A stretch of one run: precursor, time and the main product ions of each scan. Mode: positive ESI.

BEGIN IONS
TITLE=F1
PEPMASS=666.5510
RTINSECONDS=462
145.122 11
149.096 8
175.141 6
177.150 6
184.074 100
209.115 12
211.091 9
213.104 6
217.124 11
224.131 6
227.121 9
289.168 6
319.229 6
523.367 10
545.350 7
663.433 14
663.471 8
664.454 13
END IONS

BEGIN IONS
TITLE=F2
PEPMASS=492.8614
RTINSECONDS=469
115.114 62
151.087 53
173.155 100
175.138 38
231.191 39
232.125 35
233.178 38
269.167 41
311.220 44
369.230 41
369.261 96
371.242 64
387.272 37
388.284 51
389.249 43
445.320 55
447.293 87
487.325 63
END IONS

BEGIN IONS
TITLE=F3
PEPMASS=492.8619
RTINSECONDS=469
115.113 62
117.091 76
173.153 100
174.158 40
175.137 28
197.116 34
255.160 33
313.198 27
363.177 33
369.264 34
371.237 33
387.268 57
427.307 32
429.285 78
445.316 33
447.294 30
485.346 30
491.333 27
END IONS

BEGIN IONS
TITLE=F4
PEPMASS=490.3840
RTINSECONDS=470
85.100 34
115.113 100
117.092 64
158.964 32
173.155 82
175.132 40
213.108 52
233.173 36
311.217 36
313.277 42
369.260 38
371.239 38
387.271 34
427.298 34
429.283 31
447.297 41
487.320 62
488.343 35
END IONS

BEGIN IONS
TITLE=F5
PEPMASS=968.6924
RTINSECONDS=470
115.112 1
116.116 1
117.091 1
173.154 2
964.742 3
965.597 1
965.742 1
966.704 1
968.693 100
END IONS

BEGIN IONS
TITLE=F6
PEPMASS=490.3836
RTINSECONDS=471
81.073 40
83.048 28
86.073 28
115.112 100
117.091 84
123.026 31
139.082 30
153.094 38
166.169 31
173.153 55
196.106 31
233.180 33
311.219 53
311.292 31
313.277 37
369.263 30
445.286 48
445.312 45
END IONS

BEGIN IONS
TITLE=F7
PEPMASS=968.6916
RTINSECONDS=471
101.063 1
136.106 1
171.101 1
175.154 1
234.181 1
240.100 1
289.144 1
363.215 2
373.292 1
392.283 1
493.343 1
532.410 1
822.535 1
964.737 2
965.629 1
965.711 1
966.528 1
968.692 100
END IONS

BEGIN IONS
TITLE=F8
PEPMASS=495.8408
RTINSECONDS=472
107.092 9
131.102 9
137.044 9
149.128 9
163.144 9
167.105 10
179.103 14
180.112 12
185.131 9
191.068 9
237.143 9
274.135 9
283.121 9
311.217 13
371.241 11
389.253 12
494.290 10
495.841 100
END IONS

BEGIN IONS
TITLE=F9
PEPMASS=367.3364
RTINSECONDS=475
91.056 37
93.078 60
105.067 33
107.087 32
111.046 38
143.089 42
159.120 42
193.081 33
277.145 36
324.327 100
325.332 27
365.177 31
367.340 32
END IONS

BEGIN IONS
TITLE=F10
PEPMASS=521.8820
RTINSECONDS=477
81.073 31
115.114 53
117.092 46
123.082 48
133.100 31
139.087 36
157.126 49
164.084 38
173.156 100
175.135 38
211.092 32
231.193 56
247.190 32
311.219 60
371.237 56
429.281 78
461.248 34
519.362 82
END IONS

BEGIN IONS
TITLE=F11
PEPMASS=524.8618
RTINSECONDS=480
115.113 4
147.120 2
173.153 12
255.157 2
311.220 5
369.263 5
371.236 4
387.274 2
409.329 2
429.280 2
430.284 3
445.277 2
445.310 3
447.290 2
485.344 3
505.330 5
522.603 3
524.862 100
END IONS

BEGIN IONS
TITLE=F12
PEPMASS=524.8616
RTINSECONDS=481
117.089 3
165.167 2
173.154 5
255.152 3
311.214 4
313.202 2
331.203 3
369.263 5
371.239 3
387.276 4
429.288 3
447.291 3
487.326 5
503.310 3
505.345 3
506.345 2
522.600 2
524.862 100
END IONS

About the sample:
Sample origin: Homo sapiens
Acquired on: maXis
Time: clinic visit
Clinical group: transplant recipients, chronic illness
Treatment: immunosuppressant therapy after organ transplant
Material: face skin swab
Side: Left
Method: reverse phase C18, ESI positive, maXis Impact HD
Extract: methanol 100%
Project: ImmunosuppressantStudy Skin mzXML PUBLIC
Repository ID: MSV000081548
